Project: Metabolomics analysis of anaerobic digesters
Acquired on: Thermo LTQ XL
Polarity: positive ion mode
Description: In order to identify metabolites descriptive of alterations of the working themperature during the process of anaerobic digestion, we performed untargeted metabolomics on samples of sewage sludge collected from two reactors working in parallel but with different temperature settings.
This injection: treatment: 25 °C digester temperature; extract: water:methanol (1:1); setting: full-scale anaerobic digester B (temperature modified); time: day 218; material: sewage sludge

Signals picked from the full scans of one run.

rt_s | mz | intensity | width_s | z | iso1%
590 | 286.139 | 1.3e4 | 12 | - | -
590 | 164.140 | 1.7e4 | 10 | - | -
590 | 164.079 | 1.5e4 | 21 | - | -
591 | 59.061 | 1.6e4 | 17 | - | -
592 | 303.040 | 3.4e4 | 15 | - | -
592 | 305.056 | 2.2e4 | 9 | - | -
592 | 571.166 | 1.5e4 | 10 | - | -
593 | 370.295 | 1.5e4 | 23 | - | -
594 | 268.096 | 6.7e4 | 6 | - | -
594 | 303.048 | 4.7e4 | 12 | - | -
594 | 303.045 | 3.0e4 | 9 | - | -
594 | 303.037 | 2.8e4 | 15 | - | -
594 | 286.136 | 1.5e4 | 9 | - | -
595 | 321.090 | 3.8e4 | 9 | - | -
595 | 307.059 | 3.5e4 | 5 | - | -
595 | 622.656 | 1.8e4 | 8 | - | -
595 | 631.666 | 1.5e4 | 5 | - | -
596 | 268.098 | 7.3e4 | 10 | - | -
596 | 623.654 | 1.5e4 | 7 | - | -
596 | 114.091 | 1.4e4 | 38 | - | -
596 | 301.847 | 1.2e4 | 4 | - | -
597 | 630.668 | 2.1e4 | 5 | - | -
597 | 304.296 | 1.2e4 | 16 | - | -
597 | 286.107 | 7.1e4 | 27 | - | -
597 | 361.121 | 1.3e4 | 17 | - | -
598 | 268.103 | 1.4e5 | 34 | 1 | 12
598 | 303.083 | 8.5e4 | 14 | - | -
598 | 303.051 | 6.0e4 | 11 | - | -
598 | 303.094 | 3.6e4 | 20 | - | -
598 | 320.111 | 3.3e4 | 11 | - | -
598 | 303.102 | 3.0e4 | 16 | - | -
598 | 320.076 | 2.4e4 | 11 | - | -
598 | 303.104 | 2.2e4 | 16 | - | -
598 | 362.105 | 1.3e4 | 17 | - | -
598 | 391.284 | 1.2e4 | 12 | - | -
599 | 303.091 | 2.8e4 | 12 | - | -
599 | 287.121 | 2.3e4 | 13 | - | -
599 | 306.075 | 1.6e4 | 13 | - | -
599 | 458.347 | 1.2e4 | 6 | - | -
599 | 324.086 | 1.2e4 | 17 | - | -
600 | 643.085 | 1.8e4 | 28 | - | -
600 | 77.071 | 8.7e3 | 16 | - | -
601 | 630.668 | 1.1e4 | 7 | - | -
602 | 144.101 | 6.4e4 | 19 | - | -
603 | 303.086 | 5.7e4 | 18 | - | -
603 | 320.107 | 2.4e4 | 12 | - | -
603 | 320.115 | 2.0e4 | 8 | - | -
604 | 288.117 | 4.7e4 | 41 | - | -
604 | 59.061 | 9.8e3 | 11 | - | -
604 | 199.180 | 9.1e3 | 9 | - | -
605 | 286.106 | 7.6e4 | 13 | - | -
605 | 286.126 | 3.8e4 | 26 | - | -
605 | 571.167 | 1.8e4 | 20 | - | -
605 | 286.044 | 1.5e4 | 41 | - | -
605 | 286.183 | 1.4e4 | 24 | - | -
605 | 269.096 | 1.1e4 | 11 | - | -
605 | 301.847 | 8.0e3 | 6 | - | -
605 | 572.159 | 1.4e4 | 22 | - | -
606 | 79.989 | 1.6e5 | 9 | - | -
606 | 164.097 | 1.5e4 | 21 | - | -
606 | 193.143 | 1.3e4 | 25 | - | -
607 | 229.154 | 1.6e4 | 11 | - | -
607 | 151.096 | 1.3e4 | 18 | - | -
607 | 326.053 | 1.3e4 | 11 | - | -
608 | 341.024 | 3.3e5 | 21 | - | -
609 | 286.129 | 2.7e4 | 30 | - | -
609 | 343.019 | 1.6e4 | 29 | - | -
609 | 343.023 | 1.4e4 | 19 | - | -
610 | 553.209 | 3.0e4 | 12 | - | -
610 | 286.102 | 2.4e4 | 9 | - | -
610 | 382.041 | 1.9e4 | 18 | - | -
610 | 331.171 | 1.3e4 | 17 | - | -
611 | 79.989 | 3.6e5 | 6 | - | -
611 | 281.189 | 6.9e4 | 5 | - | -
611 | 164.116 | 6.3e4 | 16 | - | -
611 | 164.103 | 5.8e4 | 4 | - | -
611 | 286.128 | 3.9e4 | 7 | - | -
611 | 101.071 | 3.7e4 | 16 | - | -
611 | 571.220 | 3.5e4 | 11 | - | -
611 | 289.114 | 2.9e4 | 9 | - | -
611 | 268.083 | 2.6e4 | 7 | - | -
611 | 363.006 | 2.4e4 | 14 | - | -
611 | 342.027 | 2.4e4 | 35 | - | -
611 | 269.101 | 2.2e4 | 13 | - | -
611 | 346.170 | 2.1e4 | 11 | - | -
611 | 164.140 | 2.0e4 | 23 | - | -
611 | 266.157 | 1.7e4 | 25 | - | -
611 | 391.284 | 1.6e4 | 11 | - | -
611 | 224.128 | 1.6e4 | 7 | - | -
611 | 226.122 | 1.5e4 | 16 | - | -
611 | 222.112 | 1.5e4 | 21 | - | -
611 | 303.086 | 1.4e4 | 5 | - | -
611 | 104.107 | 1.3e4 | 12 | - | -
612 | 449.216 | 2.8e5 | 14 | 1 | 12
612 | 570.163 | 6.4e4 | 35 | - | -
612 | 286.107 | 6.0e4 | 20 | - | -
612 | 286.096 | 2.9e4 | 19 | - | -
612 | 164.171 | 2.6e4 | 21 | - | -
612 | 164.080 | 2.1e4 | 15 | - | -
612 | 77.004 | 9.4e3 | 11 | - | -
612 | 260.160 | 9.1e3 | 6 | - | -
612 | 330.151 | 6.8e4 | 10 | - | -
612 | 277.052 | 3.3e4 | 11 | - | -
612 | 450.214 | 2.4e4 | 7 | - | -
612 | 132.101 | 1.9e4 | 23 | - | -
612 | 279.159 | 1.8e4 | 47 | - | -
613 | 263.178 | 6.2e4 | 11 | - | -
613 | 164.103 | 4.3e4 | 11 | - | -
613 | 164.098 | 2.0e4 | 13 | - | -
613 | 164.123 | 1.6e4 | 14 | - | -
613 | 431.205 | 1.2e4 | 11 | - | -
613 | 202.155 | 1.2e4 | 9 | - | -
613 | 260.044 | 1.1e4 | 10 | - | -
613 | 164.087 | 1.1e4 | 4 | - | -
614 | 176.139 | 1.4e5 | 14 | - | -
614 | 401.177 | 3.6e4 | 11 | - | -
614 | 204.141 | 2.5e4 | 26 | - | -
614 | 207.159 | 1.4e4 | 28 | - | -
614 | 287.108 | 1.2e4 | 11 | - | -
615 | 170.128 | 2.6e4 | 29 | - | -
615 | 344.175 | 1.4e4 | 9 | - | -
615 | 435.201 | 7.8e3 | 5 | - | -
616 | 116.070 | 7.6e4 | 13 | - | -
616 | 346.163 | 5.5e4 | 18 | - | -
616 | 219.017 | 4.7e4 | 21 | - | -
616 | 158.996 | 3.6e4 | 19 | - | -
616 | 179.004 | 2.0e4 | 12 | - | -
616 | 270.093 | 1.8e4 | 11 | - | -
616 | 268.085 | 1.7e4 | 9 | - | -
616 | 167.110 | 1.4e4 | 16 | - | -
617 | 246.206 | 2.9e4 | 20 | - | -
617 | 196.952 | 2.3e4 | 14 | - | -
617 | 594.204 | 1.4e4 | 10 | - | -
617 | 466.623 | 1.3e4 | 10 | - | -
618 | 60.044 | 3.4e5 | 29 | - | -
618 | 136.940 | 3.3e4 | 15 | - | -
618 | 212.087 | 3.2e4 | 27 | - | -
618 | 199.039 | 1.9e4 | 19 | - | -
618 | 146.099 | 1.9e4 | 15 | - | -
618 | 344.158 | 1.1e4 | 7 | - | -
618 | 124.087 | 1.1e4 | 20 | - | -
618 | 193.141 | 9.5e3 | 10 | - | -
619 | 178.125 | 4.9e4 | 19 | - | -
619 | 629.274 | 1.1e4 | 15 | - | -
619 | 390.358 | 9.0e3 | 10 | - | -
620 | 74.096 | 2.1e5 | 27 | - | -
620 | 286.122 | 7.7e4 | 26 | - | -
620 | 242.087 | 4.1e4 | 20 | - | -
620 | 242.284 | 3.8e4 | 20 | - | -
620 | 364.091 | 3.5e4 | 29 | - | -
620 | 81.988 | 2.6e4 | 10 | - | -
620 | 256.939 | 2.2e4 | 19 | - | -
620 | 305.087 | 2.2e4 | 12 | - | -
620 | 303.076 | 2.1e4 | 8 | - | -
620 | 601.190 | 1.6e4 | 10 | - | -
620 | 237.945 | 1.5e4 | 11 | - | -
620 | 554.212 | 1.2e4 | 6 | - | -
620 | 177.142 | 1.1e4 | 9 | - | -
620 | 192.141 | 9.8e4 | 24 | - | -
620 | 164.114 | 8.3e4 | 4 | - | -
620 | 164.119 | 3.1e4 | 12 | - | -
620 | 150.094 | 2.9e4 | 21 | - | -
620 | 458.635 | 2.2e4 | 6 | - | -
620 | 222.152 | 2.0e4 | 26 | - | -
620 | 402.047 | 1.2e4 | 9 | - | -
621 | 123.091 | 1.8e5 | 13 | - | -
621 | 609.176 | 1.0e5 | 12 | 1 | 21
621 | 181.028 | 8.2e4 | 18 | - | -
621 | 146.093 | 2.9e4 | 7 | - | -
621 | 384.082 | 1.4e4 | 12 | - | -
621 | 183.047 | 1.4e4 | 5 | - | -
621 | 447.641 | 1.3e4 | 9 | - | -
622 | 286.108 | 7.8e4 | 8 | - | -
622 | 324.063 | 2.6e4 | 10 | - | -
622 | 201.026 | 2.1e4 | 20 | - | -
622 | 158.012 | 1.7e4 | 22 | - | -
622 | 194.117 | 9.2e3 | 13 | - | -
623 | 140.001 | 7.0e4 | 18 | - | -
623 | 199.180 | 1.3e4 | 12 | - | -
623 | 384.083 | 1.2e4 | 6 | - | -
624 | 402.209 | 7.5e4 | 4 | - | -
624 | 208.075 | 1.6e4 | 5 | - | -
625 | 524.212 | 8.5e4 | 5 | - | -
625 | 562.167 | 7.7e4 | 4 | - | -
625 | 506.201 | 5.5e4 | 4 | - | -
625 | 218.033 | 2.9e4 | 20 | - | -
625 | 517.158 | 2.5e4 | 3 | - | -
625 | 59.061 | 1.8e4 | 11 | - | -
626 | 60.044 | 3.5e5 | 9 | - | -
626 | 515.159 | 1.3e5 | 4 | - | -
626 | 541.165 | 5.5e4 | 5 | - | -
626 | 784.295 | 2.8e4 | 4 | - | -
626 | 737.285 | 2.2e4 | 5 | - | -
627 | 499.186 | 3.0e5 | 4 | 1 | 12
627 | 546.194 | 1.8e5 | 5 | 1 | 16
627 | 289.114 | 1.3e4 | 8 | - | -
627 | 240.103 | 8.6e4 | 7 | - | -
627 | 238.999 | 3.1e4 | 9 | - | -
628 | 325.050 | 1.8e5 | 11 | 1 | 8
628 | 299.044 | 1.2e5 | 9 | - | -
628 | 521.168 | 8.7e4 | 8 | - | -
628 | 308.088 | 6.2e4 | 8 | - | -
628 | 239.117 | 5.0e4 | 11 | - | -
628 | 308.105 | 4.8e4 | 5 | - | -
628 | 239.095 | 3.5e4 | 13 | - | -
628 | 90.055 | 2.3e4 | 8 | - | -
628 | 563.148 | 2.1e4 | 9 | - | -
628 | 239.136 | 1.6e4 | 6 | - | -
628 | 239.140 | 1.6e4 | 6 | - | -
629 | 568.176 | 1.7e5 | 4 | 1 | 20
629 | 140.068 | 1.3e5 | 10 | - | -
629 | 214.084 | 1.8e4 | 11 | - | -
629 | 268.084 | 1.6e4 | 8 | - | -
630 | 595.197 | 2.4e4 | 4 | - | -
630 | 308.083 | 1.8e4 | 5 | - | -
630 | 359.056 | 1.6e4 | 4 | - | -
630 | 584.149 | 1.5e4 | 4 | - | -
631 | 261.083 | 6.9e4 | 9 | - | -
631 | 543.150 | 6.6e4 | 8 | - | -
631 | 239.096 | 4.9e4 | 5 | - | -
631 | 625.154 | 3.2e4 | 6 | - | -
631 | 590.157 | 2.9e4 | 7 | - | -
631 | 381.047 | 2.8e4 | 9 | - | -
631 | 262.085 | 2.8e4 | 11 | - | -
631 | 106.971 | 1.4e4 | 7 | - | -
632 | 186.991 | 6.6e4 | 3 | - | -
632 | 268.097 | 4.8e4 | 12 | - | -
632 | 261.105 | 1.5e4 | 6 | - | -
633 | 347.032 | 7.4e4 | 11 | - | -
633 | 82.026 | 6.0e4 | 7 | - | -
633 | 292.959 | 2.2e4 | 4 | - | -
634 | 447.076 | 3.1e5 | 11 | - | -
634 | 194.746 | 1.8e4 | 27 | - | -
634 | 529.079 | 1.2e5 | 10 | - | -
634 | 611.082 | 8.2e4 | 11 | - | -
634 | 269.004 | 7.1e4 | 5 | - | -
634 | 331.081 | 6.4e4 | 16 | - | -
634 | 105.007 | 3.7e4 | 4 | - | -
634 | 693.086 | 3.0e4 | 13 | - | -
634 | 146.094 | 2.5e4 | 7 | - | -
634 | 283.077 | 2.1e4 | 9 | - | -
634 | 283.049 | 1.6e4 | 6 | - | -
635 | 80.948 | 9.0e4 | 9 | - | -
635 | 104.985 | 5.4e4 | 17 | - | -
635 | 369.014 | 5.3e4 | 10 | - | -
635 | 104.984 | 4.8e4 | 17 | - | -
635 | 104.976 | 4.3e4 | 6 | - | -
635 | 104.983 | 3.7e4 | 5 | - | -
635 | 104.982 | 3.6e4 | 20 | - | -
635 | 501.119 | 2.8e4 | 6 | - | -
635 | 341.029 | 2.3e4 | 13 | - | -
635 | 391.104 | 1.9e4 | 7 | - | -
636 | 104.986 | 5.2e4 | 23 | - | -
636 | 105.007 | 4.3e4 | 6 | - | -
636 | 448.079 | 3.7e4 | 14 | - | -
636 | 105.001 | 2.6e4 | 9 | - | -
636 | 178.126 | 2.1e4 | 10 | - | -
637 | 460.119 | 1.9e4 | 9 | - | -
638 | 244.954 | 1.1e5 | 44 | - | -
638 | 268.975 | 5.3e4 | 11 | - | -
639 | 268.991 | 6.7e4 | 13 | - | -
640 | 330.059 | 2.9e4 | 9 | - | -
641 | 352.005 | 1.6e5 | 23 | - | -
641 | 434.008 | 9.7e4 | 26 | - | -
641 | 64.001 | 3.5e4 | 30 | - | -
641 | 325.072 | 3.0e4 | 9 | - | -
641 | 598.014 | 2.7e4 | 30 | - | -
641 | 350.993 | 2.4e4 | 10 | - | -
641 | 66.150 | 2.0e4 | 52 | - | -
641 | 173.787 | 1.3e4 | 9 | - | -
641 | 104.743 | 1.2e4 | 7 | - | -
641 | 679.015 | 8.4e4 | 12 | 1 | 25
641 | 408.960 | 2.9e4 | 32 | - | -
642 | 104.990 | 3.3e5 | 5 | - | -
642 | 186.959 | 4.2e4 | 13 | - | -
642 | 269.008 | 3.5e4 | 22 | - | -
642 | 187.032 | 3.4e4 | 18 | - | -
642 | 62.981 | 2.0e4 | 17 | - | -
642 | 269.126 | 1.9e4 | 23 | - | -
642 | 268.103 | 1.8e4 | 5 | - | -
642 | 268.935 | 1.8e4 | 24 | - | -
643 | 186.992 | 2.4e5 | 5 | - | -
643 | 186.999 | 2.0e5 | 32 | - | -
643 | 597.010 | 1.7e5 | 23 | - | -
643 | 269.004 | 1.1e5 | 21 | - | -
643 | 187.003 | 7.6e4 | 27 | - | -
643 | 186.975 | 3.6e4 | 6 | - | -
643 | 268.981 | 3.5e4 | 9 | - | -
643 | 353.006 | 3.3e4 | 28 | - | -
643 | 254.983 | 3.2e4 | 25 | - | -
644 | 146.018 | 3.4e5 | 32 | - | -
644 | 162.951 | 5.5e4 | 44 | - | -
644 | 187.007 | 3.2e4 | 18 | - | -
644 | 508.991 | 2.0e4 | 15 | - | -
645 | 761.018 | 5.1e4 | 7 | - | -
645 | 490.963 | 2.3e4 | 16 | - | -
646 | 186.992 | 1.6e5 | 17 | - | -
646 | 64.015 | 1.5e5 | 12 | - | -
646 | 269.006 | 1.0e5 | 28 | - | -
646 | 268.992 | 9.8e4 | 16 | - | -
646 | 292.959 | 4.5e4 | 25 | - | -
646 | 308.088 | 3.7e4 | 21 | - | -
646 | 165.010 | 3.0e4 | 25 | - | -
647 | 331.077 | 3.9e4 | 7 | - | -
647 | 448.979 | 3.4e4 | 25 | - | -
647 | 61.310 | 2.2e4 | 37 | - | -
648 | 186.977 | 3.0e4 | 15 | - | -
648 | 463.628 | 2.7e4 | 7 | - | -
648 | 64.018 | 2.3e4 | 10 | - | -
648 | 198.185 | 1.7e4 | 5 | - | -
648 | 90.976 | 1.9e4 | 10 | - | -
648 | 269.062 | 1.8e4 | 11 | - | -
648 | 107.966 | 1.5e4 | 12 | - | -
650 | 104.977 | 7.5e4 | 10 | - | -
650 | 246.951 | 3.2e4 | 45 | - | -
650 | 286.970 | 2.3e4 | 17 | - | -
651 | 366.975 | 7.2e4 | 52 | - | -
651 | 326.957 | 4.7e4 | 16 | - | -
651 | 268.984 | 3.7e4 | 32 | - | -
651 | 186.959 | 3.1e4 | 16 | - | -
651 | 187.006 | 3.0e4 | 10 | - | -
651 | 413.079 | 2.1e4 | 10 | - | -
652 | 186.991 | 1.8e5 | 8 | - | -
652 | 268.992 | 9.5e4 | 13 | - | -
652 | 186.987 | 6.7e4 | 17 | - | -
652 | 187.004 | 6.1e4 | 14 | - | -
652 | 128.953 | 3.2e4 | 63 | - | -
652 | 268.987 | 3.1e4 | 34 | - | -
652 | 426.987 | 3.1e4 | 38 | - | -
652 | 186.982 | 2.6e4 | 16 | - | -
652 | 410.957 | 1.6e4 | 9 | - | -
653 | 374.963 | 2.2e4 | 19 | - | -
653 | 134.117 | 2.0e4 | 17 | - | -
653 | 93.808 | 1.3e4 | 17 | - | -
654 | 164.920 | 1.9e5 | 10 | - | -
654 | 142.938 | 1.4e5 | 12 | - | -
654 | 246.923 | 1.0e5 | 11 | - | -
654 | 410.930 | 4.1e4 | 7 | - | -
654 | 187.009 | 2.6e4 | 13 | - | -
654 | 65.012 | 2.4e4 | 49 | - | -
654 | 501.119 | 1.4e4 | 7 | - | -
654 | 328.927 | 7.0e4 | 10 | - | -
654 | 451.150 | 3.4e4 | 12 | - | -
654 | 269.015 | 2.0e4 | 9 | - | -
655 | 269.012 | 3.2e4 | 27 | - | -
655 | 62.060 | 2.1e4 | 10 | - | -
655 | 369.014 | 1.6e4 | 7 | - | -
656 | 82.026 | 9.1e4 | 31 | - | -
656 | 258.131 | 7.2e4 | 11 | - | -
656 | 181.028 | 2.2e4 | 10 | - | -
656 | 308.078 | 2.1e4 | 8 | - | -
656 | 99.360 | 1.1e4 | 17 | - | -
657 | 226.988 | 5.2e4 | 18 | - | -
657 | 428.046 | 1.4e4 | 8 | - | -
658 | 658.091 | 3.6e4 | 15 | - | -
658 | 128.954 | 2.7e4 | 8 | - | -
659 | 82.945 | 3.8e4 | 13 | - | -
660 | 80.948 | 1.2e5 | 37 | - | -
660 | 308.103 | 6.1e4 | 24 | - | -
660 | 325.073 | 3.8e4 | 17 | - | -
660 | 453.136 | 3.2e4 | 27 | - | -
661 | 286.120 | 2.6e4 | 6 | - | -
661 | 286.106 | 2.4e4 | 6 | - | -
661 | 164.947 | 2.2e4 | 34 | - | -
661 | 59.060 | 3.3e5 | 14 | - | -
661 | 106.996 | 2.6e4 | 17 | - | -
661 | 308.111 | 1.9e4 | 4 | - | -
661 | 388.037 | 1.6e4 | 7 | - | -
661 | 490.963 | 1.6e4 | 12 | - | -
662 | 311.095 | 2.7e4 | 9 | - | -
663 | 308.087 | 4.9e4 | 29 | - | -
663 | 443.629 | 2.8e4 | 24 | - | -
663 | 187.011 | 1.9e4 | 7 | - | -
663 | 114.091 | 1.8e4 | 11 | - | -
663 | 279.159 | 1.4e4 | 7 | - | -
663 | 194.745 | 1.4e4 | 55 | - | -
664 | 74.096 | 7.1e4 | 22 | - | -
665 | 105.001 | 1.9e4 | 16 | - | -
666 | 390.099 | 3.7e5 | 31 | - | -
666 | 494.083 | 2.1e5 | 30 | 1 | 24
666 | 535.085 | 2.6e4 | 15 | - | -
666 | 464.625 | 2.4e4 | 17 | - | -
666 | 106.971 | 1.8e4 | 38 | - | -
666 | 173.787 | 1.8e4 | 26 | - | -
667 | 453.083 | 6.4e4 | 10 | 2 | 36
667 | 165.113 | 4.9e4 | 11 | - | -
667 | 413.085 | 3.5e4 | 12 | - | -
667 | 392.095 | 2.8e4 | 26 | - | -
667 | 471.613 | 2.1e4 | 6 | - | -
667 | 419.277 | 2.0e4 | 17 | - | -
667 | 494.585 | 1.6e4 | 8 | - | -
668 | 331.081 | 9.3e4 | 34 | - | -
668 | 576.086 | 6.6e4 | 21 | - | -
668 | 444.130 | 3.7e4 | 16 | - | -
668 | 254.983 | 1.8e4 | 11 | - | -
668 | 484.123 | 3.3e4 | 9 | - | -
669 | 310.092 | 2.9e5 | 75 | - | -
669 | 130.159 | 1.8e5 | 15 | - | -
669 | 187.000 | 6.2e4 | 8 | - | -
669 | 615.184 | 5.8e4 | 14 | 1 | 36
